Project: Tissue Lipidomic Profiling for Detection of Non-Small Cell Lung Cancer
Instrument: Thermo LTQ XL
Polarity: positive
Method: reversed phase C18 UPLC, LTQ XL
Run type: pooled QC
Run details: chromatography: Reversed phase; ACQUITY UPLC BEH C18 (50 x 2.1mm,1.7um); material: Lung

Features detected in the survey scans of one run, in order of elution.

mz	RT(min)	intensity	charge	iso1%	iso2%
184.075	3.44	4.8e3	-	-	-
304.299	3.44	2.9e3	-	-	-
197.209	3.44	2.2e3	-	-	-
484.475	3.46	2.3e4	-	-	-
296.262	3.46	7.8e3	-	-	-
502.319	3.46	3.2e3	-	-	-
75.188	3.47	7.0e4	-	-	-
596.505	3.47	2.8e3	-	-	-
198.967	3.47	2.7e3	-	-	-
484.470	3.49	4.3e4	1	28	-
338.352	3.49	3.1e4	-	-	-
197.122	3.49	1.6e4	-	-	-
406.327	3.49	1.3e4	-	-	-
385.353	3.49	1.0e4	-	-	-
338.325	3.49	7.8e3	-	-	-
198.983	3.49	7.7e3	-	-	-
53.505	3.49	1.9e3	-	-	-
273.508	3.50	1.3e4	-	-	-
75.299	3.50	1.3e4	-	-	-
485.480	3.50	8.4e3	-	-	-
84.586	3.50	7.2e3	-	-	-
406.333	3.50	7.0e3	-	-	-
419.313	3.50	5.6e3	-	-	-
528.416	3.50	4.6e3	-	-	-
318.240	3.50	4.1e3	-	-	-
115.086	3.50	4.1e3	-	-	-
315.605	3.50	3.9e3	-	-	-
60.055	3.50	3.8e3	-	-	-
197.204	3.50	3.6e3	-	-	-
197.043	3.50	3.5e3	-	-	-
53.511	3.50	3.1e3	-	-	-
190.923	3.50	2.9e3	-	-	-
76.039	3.50	2.1e3	-	-	-
649.658	3.55	8.4e4	1	37	10
312.325	3.55	2.5e4	-	-	-
697.655	3.55	2.3e4	-	-	-
198.978	3.55	1.4e4	-	-	-
514.364	3.55	1.1e4	-	-	-
177.035	3.55	8.7e3	-	-	-
429.575	3.55	8.6e3	-	-	-
168.921	3.55	8.1e3	-	-	-
966.538	3.55	7.7e3	-	-	-
446.373	3.55	7.0e3	-	-	-
198.973	3.55	6.5e3	-	-	-
618.586	3.55	5.7e3	-	-	-
241.637	3.55	5.1e3	-	-	-
1229.666	3.55	4.9e3	-	-	-
386.352	3.55	4.3e3	-	-	-
454.309	3.55	4.0e3	-	-	-
88.437	3.55	3.6e3	-	-	-
198.998	3.55	3.4e3	-	-	-
1142.375	3.55	3.4e3	-	-	-
189.331	3.55	3.4e3	-	-	-
260.185	3.55	3.2e3	-	-	-
60.410	3.55	3.0e3	-	-	-
283.659	3.55	3.0e3	-	-	-
197.124	3.59	2.0e4	-	-	-
675.652	3.59	2.0e4	1	59	-
198.981	3.59	1.3e4	-	-	-
675.620	3.59	8.5e3	-	-	-
422.293	3.59	7.1e3	-	-	-
494.301	3.59	6.0e3	-	-	-
675.595	3.59	4.8e3	-	-	-
142.026	3.59	4.3e3	-	-	-
189.353	3.59	4.0e3	-	-	-
189.326	3.59	3.0e3	-	-	-
320.991	3.59	2.8e3	-	-	-
182.984	3.59	2.7e3	-	-	-
393.291	3.59	2.5e3	-	-	-
275.211	3.63	3.6e3	-	-	-
148.060	3.63	2.9e3	-	-	-
383.402	3.67	7.8e3	-	-	-
772.546	3.67	4.4e3	-	-	-
606.445	3.71	5.3e3	-	-	-
229.179	3.71	2.2e3	-	-	-
104.106	3.75	3.9e4	-	-	-
100.111	3.75	1.1e4	-	-	-
580.431	3.75	1.1e4	-	-	-
383.397	3.75	8.8e3	-	-	-
203.054	3.75	4.2e3	-	-	-
151.034	3.75	3.1e3	-	-	-
384.936	3.75	2.9e3	-	-	-
184.073	3.79	5.3e4	-	-	-
256.177	3.79	5.2e3	-	-	-
798.565	3.79	3.6e3	-	-	-
314.268	3.79	3.5e3	-	-	-
218.059	3.79	3.3e3	-	-	-
72.080	3.79	3.3e3	-	-	-
274.276	3.79	2.6e3	-	-	-
121.124	3.79	2.2e3	-	-	-
97.075	3.83	1.6e4	-	-	-
95.060	3.83	4.5e3	-	-	-
324.219	3.83	3.1e3	-	-	-
170.117	3.83	2.7e3	-	-	-
138.055	3.83	2.5e3	-	-	-
125.070	3.83	2.4e3	-	-	-
209.155	3.83	2.1e3	-	-	-
199.061	3.83	1.7e3	-	-	-
88.075	3.86	6.3e4	-	-	-
61.064	3.86	3.3e4	-	-	-
642.434	3.86	2.6e4	1	42	-
550.388	3.86	5.6e3	-	-	-
298.277	3.86	3.8e3	-	-	-
191.085	3.86	2.2e3	-	-	-
171.149	3.90	7.5e4	-	-	-
670.464	3.90	1.3e4	1	34	-
172.134	3.90	6.3e3	-	-	-
384.354	3.90	4.1e3	-	-	-
69.044	3.90	2.7e3	-	-	-
227.081	3.90	2.1e3	-	-	-
97.039	3.90	2.0e3	-	-	-
432.238	3.90	1.7e3	-	-	-
130.158	3.94	4.2e4	-	-	-
139.050	3.94	4.4e3	-	-	-
103.122	3.94	2.5e3	-	-	-
516.423	3.98	8.2e4	1	18	-
197.129	3.98	1.3e4	-	-	-
493.345	3.98	6.4e3	-	-	-
568.423	3.98	4.1e3	-	-	-
493.353	3.98	3.8e3	-	-	-
434.374	4.02	1.7e4	1	27	-
244.192	4.02	8.2e3	-	-	-
110.059	4.02	7.8e3	-	-	-
536.507	4.02	3.2e3	-	-	-
294.982	4.02	2.7e3	-	-	-
530.350	4.02	2.6e3	-	-	-
162.113	4.02	2.4e3	-	-	-
468.474	4.02	2.3e3	-	-	-
357.310	4.02	1.9e3	-	-	-
772.545	4.06	5.2e3	-	-	-
437.342	4.06	4.6e3	-	-	-
430.411	4.06	3.7e3	-	-	-
816.574	4.06	3.1e3	-	-	-
180.102	4.06	2.6e3	-	-	-
163.122	4.06	1.8e3	-	-	-
96.044	4.10	1.1e4	-	-	-
123.091	4.10	3.9e3	-	-	-
133.133	4.10	2.3e3	-	-	-
162.112	4.14	1.1e4	-	-	-
647.509	4.14	7.1e3	-	-	-
198.984	4.14	6.7e3	-	-	-
388.392	4.14	3.6e3	-	-	-
360.361	4.14	3.1e3	-	-	-
202.216	4.14	2.3e3	-	-	-
189.391	4.14	2.1e3	-	-	-
88.436	4.14	1.4e3	-	-	-
570.440	4.18	1.1e4	-	-	-
84.079	4.18	8.7e3	-	-	-
536.500	4.18	6.6e3	1	30	-
343.334	4.18	4.0e3	-	-	-
72.080	4.18	3.8e3	-	-	-
205.074	4.18	3.2e3	-	-	-
76.075	4.18	3.0e3	-	-	-
182.138	4.18	2.6e3	-	-	-
155.128	4.18	2.4e3	-	-	-
457.434	4.18	2.3e3	-	-	-
125.358	4.18	2.1e3	-	-	-
189.396	4.18	1.6e3	-	-	-
90.091	4.22	5.0e4	-	-	-
552.193	4.22	4.6e4	1	20	-
553.192	4.22	1.0e4	-	-	-
139.049	4.22	4.6e3	-	-	-
175.163	4.22	4.1e3	-	-	-
242.177	4.22	2.8e3	-	-	-
231.116	4.22	2.5e3	-	-	-
180.080	4.22	2.3e3	-	-	-
196.117	4.22	2.2e3	-	-	-
424.424	4.22	2.1e3	-	-	-
650.472	4.26	2.2e4	1	27	-
358.370	4.26	6.5e3	-	-	-
530.344	4.26	4.5e3	-	-	-
149.022	4.26	3.0e3	-	-	-
1229.748	4.26	2.2e3	-	-	-
53.516	4.26	2.0e3	-	-	-
118.086	4.30	5.8e4	-	-	-
673.526	4.30	2.0e4	1	23	-
61.039	4.30	1.1e4	-	-	-
280.161	4.30	1.1e4	-	-	-
102.125	4.30	1.0e4	-	-	-
184.075	4.30	7.2e3	-	-	-
324.220	4.30	3.9e3	-	-	-
227.166	4.30	3.7e3	-	-	-
384.938	4.30	3.4e3	-	-	-
328.286	4.30	3.4e3	-	-	-
267.984	4.30	3.3e3	-	-	-
146.117	4.30	2.8e3	-	-	-
648.520	4.30	2.3e3	-	-	-
116.081	4.30	2.2e3	-	-	-
245.194	4.30	1.9e3	-	-	-
344.335	4.30	1.8e3	-	-	-
174.160	4.34	4.3e4	-	-	-
430.412	4.34	5.4e3	-	-	-
198.972	4.34	3.3e3	-	-	-
240.180	4.34	2.6e3	-	-	-
592.466	4.38	1.9e4	1	36	-
676.487	4.38	3.9e3	-	-	-
121.125	4.38	3.2e3	-	-	-
279.159	4.42	1.1e5	-	-	-
103.111	4.42	6.8e4	-	-	-
429.403	4.42	4.2e4	-	-	-
436.339	4.42	1.8e4	-	-	-
359.330	4.42	3.2e3	-	-	-
159.112	4.42	2.4e3	-	-	-
795.908	4.42	2.1e3	-	-	-
836.540	4.46	1.5e4	1	42	-
566.450	4.46	1.1e4	-	-	-
198.980	4.46	9.0e3	-	-	-
548.402	4.46	4.0e3	-	-	-
191.085	4.46	2.9e3	-	-	-
312.016	4.46	2.9e3	-	-	-
117.101	4.46	2.5e3	-	-	-
698.496	4.49	3.4e4	1	40	-
279.162	4.49	7.7e3	-	-	-
384.933	4.49	5.4e3	-	-	-
413.264	4.49	3.6e3	-	-	-
300.203	4.49	2.7e3	-	-	-
217.191	4.49	2.3e3	-	-	-
103.122	4.49	2.3e3	-	-	-
214.143	4.49	2.2e3	-	-	-
282.947	4.49	2.1e3	-	-	-
61.064	4.53	5.4e4	-	-	-
538.479	4.53	1.6e4	1	35	-
197.125	4.53	1.5e4	-	-	-
239.148	4.53	4.1e3	-	-	-
181.133	4.53	3.9e3	-	-	-
618.652	4.53	3.2e3	-	-	-
294.981	4.53	2.9e3	-	-	-
189.340	4.53	2.6e3	-	-	-
356.314	4.53	2.5e3	-	-	-
86.096	4.53	2.5e3	-	-	-
301.140	4.53	2.1e3	-	-	-
512.464	4.60	4.0e4	1	21	-
556.527	4.60	4.0e4	1	30	-
436.345	4.60	8.7e3	-	-	-
74.096	4.60	7.8e3	-	-	-
300.200	4.60	5.1e3	-	-	-
112.086	4.60	4.6e3	-	-	-
172.134	4.60	4.2e3	-	-	-
144.102	4.60	3.6e3	-	-	-
384.337	4.60	2.7e3	-	-	-
142.026	4.60	2.4e3	-	-	-
391.283	4.66	9.3e4	-	-	-
774.562	4.66	4.9e3	-	-	-
189.355	4.66	3.0e3	-	-	-
431.350	4.72	6.3e4	-	-	-
296.262	4.72	6.2e3	-	-	-
246.169	4.72	3.5e3	-	-	-
189.329	4.72	1.7e3	-	-	-
60.080	4.78	3.2e4	-	-	-
812.539	4.78	1.1e4	-	-	-
752.520	4.78	4.9e3	-	-	-
272.221	4.78	4.8e3	-	-	-
437.344	4.78	4.3e3	-	-	-
218.060	4.78	2.7e3	-	-	-
61.064	4.85	7.0e4	-	-	-
198.985	4.85	7.9e3	-	-	-
69.044	4.85	5.7e3	-	-	-
228.195	4.85	5.0e3	-	-	-
168.124	4.85	4.9e3	-	-	-
828.547	4.85	4.8e3	-	-	-
197.044	4.85	3.3e3	-	-	-
227.081	4.85	2.6e3	-	-	-
161.071	4.85	2.0e3	-	-	-
392.290	4.91	9.1e3	-	-	-
800.580	4.91	5.3e3	-	-	-
197.116	4.91	4.4e3	-	-	-
117.138	4.91	3.3e3	-	-	-
138.054	4.91	2.9e3	-	-	-
197.205	4.91	2.8e3	-	-	-
1142.354	4.91	2.8e3	-	-	-
538.517	4.97	8.8e4	1	25	-
788.541	4.97	3.6e4	1	44	-
141.113	4.97	1.3e4	-	-	-
719.568	4.97	1.1e4	-	-	-
432.280	4.97	2.2e3	-	-	-
138.091	4.97	2.2e3	-	-	-
608.461	5.03	1.5e4	-	-	-
702.503	5.03	5.3e3	-	-	-
100.075	5.03	5.3e3	-	-	-
172.152	5.03	3.5e3	-	-	-
804.551	5.13	4.0e4	1	53	-
429.370	5.13	1.4e4	-	-	-
197.125	5.13	1.2e4	-	-	-
429.376	5.13	8.8e3	-	-	-
279.162	5.13	8.0e3	-	-	-
236.112	5.13	4.7e3	-	-	-
214.089	5.13	3.6e3	-	-	-
338.344	5.22	6.1e3	-	-	-
298.277	5.22	5.4e3	-	-	-
258.169	5.22	3.5e3	-	-	-
83.060	5.22	3.2e3	-	-	-
359.370	5.22	3.1e3	-	-	-
85.058	5.22	2.7e3	-	-	-
328.247	5.22	2.5e3	-	-	-
181.133	5.22	2.2e3	-	-	-
116.143	5.31	3.1e4	-	-	-
778.534	5.31	2.0e4	1	35	-
311.016	5.31	9.2e3	-	-	-
430.411	5.31	5.9e3	-	-	-
341.319	5.31	5.2e3	-	-	-
294.981	5.31	3.7e3	-	-	-
373.340	5.31	3.0e3	-	-	-
686.180	5.40	5.9e4	-	-	-
838.556	5.40	2.8e4	1	53	-
430.405	5.40	1.2e4	-	-	-
121.120	5.40	5.4e3	-	-	-
359.325	5.49	1.3e4	-	-	-
494.563	5.49	4.0e3	-	-	-
294.242	5.49	3.2e3	-	-	-
175.163	5.49	3.1e3	-	-	-
197.126	5.58	2.2e4	-	-	-
60.063	5.58	8.5e3	-	-	-
102.129	5.58	7.3e3	-	-	-
227.165	5.58	5.7e3	-	-	-
197.046	5.58	4.4e3	-	-	-
446.370	5.58	3.5e3	-	-	-
103.111	5.68	8.3e4	-	-	-
728.519	5.68	6.1e4	1	52	-
79.075	5.68	1.2e4	-	-	-
312.252	5.68	6.0e3	-	-	-
315.661	5.68	3.6e3	-	-	-
190.956	5.68	3.4e3	-	-	-
54.017	5.68	3.1e3	-	-	-
788.540	5.77	3.4e4	-	-	-
764.538	5.77	2.4e4	1	50	-
814.556	5.77	2.0e4	1	43	-
328.283	5.77	6.2e3	-	-	-
84.081	5.77	5.4e3	-	-	-
187.126	5.77	5.0e3	-	-	-
445.365	5.86	1.3e4	-	-	-
144.101	5.86	7.2e3	-	-	-
78.091	5.95	6.8e4	-	-	-
540.496	5.95	5.5e4	-	-	-
856.581	5.95	2.1e4	1	46	-
150.112	5.95	1.6e4	-	-	-
343.330	5.95	1.4e4	-	-	-
742.535	5.95	9.7e3	-	-	-
205.085	5.95	8.7e3	-	-	-
186.221	5.95	8.3e3	-	-	-
130.085	5.95	6.1e3	-	-	-
311.012	6.04	9.2e4	-	-	-
369.350	6.04	8.5e4	-	-	-
250.955	6.04	3.7e4	-	-	-
759.560	6.04	2.5e4	-	-	-
186.043	6.04	1.9e4	-	-	-
177.035	6.04	1.8e4	-	-	-
283.017	6.04	1.4e4	-	-	-
198.981	6.04	1.3e4	-	-	-
251.143	6.04	1.3e4	-	-	-
343.294	6.04	1.1e4	-	-	-
265.007	6.04	9.4e3	-	-	-
53.519	6.04	8.2e3	-	-	-
65.343	6.04	7.2e3	-	-	-
60.418	6.04	5.9e3	-	-	-
80.167	6.04	4.7e3	-	-	-
338.340	6.13	2.3e4	-	-	-
223.148	6.13	1.5e4	-	-	-
267.982	6.13	1.2e4	-	-	-
198.979	6.13	1.2e4	-	-	-
716.517	6.13	8.1e3	-	-	-
1111.743	6.13	7.1e3	-	-	-
189.335	6.13	6.1e3	-	-	-
189.389	6.13	5.5e3	-	-	-
189.386	6.13	5.1e3	-	-	-
60.080	6.22	3.9e4	-	-	-
188.127	6.22	1.4e4	-	-	-
324.215	6.22	1.3e4	-	-	-
341.315	6.22	1.3e4	-	-	-
197.134	6.22	1.2e4	-	-	-
104.070	6.22	1.0e4	-	-	-
198.975	6.22	9.7e3	-	-	-
146.080	6.22	8.9e3	-	-	-
189.358	6.22	7.5e3	-	-	-
59.058	6.22	7.4e3	-	-	-
283.853	6.22	7.0e3	-	-	-
54.004	6.22	6.5e3	-	-	-
59.059	6.31	2.0e4	-	-	-
840.571	6.31	1.9e4	-	-	-
124.038	6.31	1.5e4	-	-	-
256.175	6.31	1.2e4	-	-	-
170.065	6.31	1.1e4	-	-	-
297.261	6.31	1.1e4	-	-	-
189.381	6.31	5.6e3	-	-	-
69.044	6.40	5.9e4	-	-	-
197.130	6.40	5.0e4	-	-	-
429.403	6.40	2.8e4	-	-	-
198.984	6.40	2.5e4	-	-	-
429.637	6.40	1.8e4	-	-	-
966.678	6.40	1.4e4	-	-	-
392.285	6.40	1.4e4	-	-	-
103.094	6.40	1.1e4	-	-	-
197.050	6.40	1.1e4	-	-	-
618.676	6.40	1.0e4	-	-	-
197.209	6.40	9.7e3	-	-	-
282.278	6.40	9.2e3	-	-	-
68.742	6.40	8.7e3	-	-	-
795.932	6.40	7.4e3	-	-	-
283.659	6.40	7.0e3	-	-	-
189.324	6.40	6.4e3	-	-	-
764.520	6.49	9.6e4	1	41	-
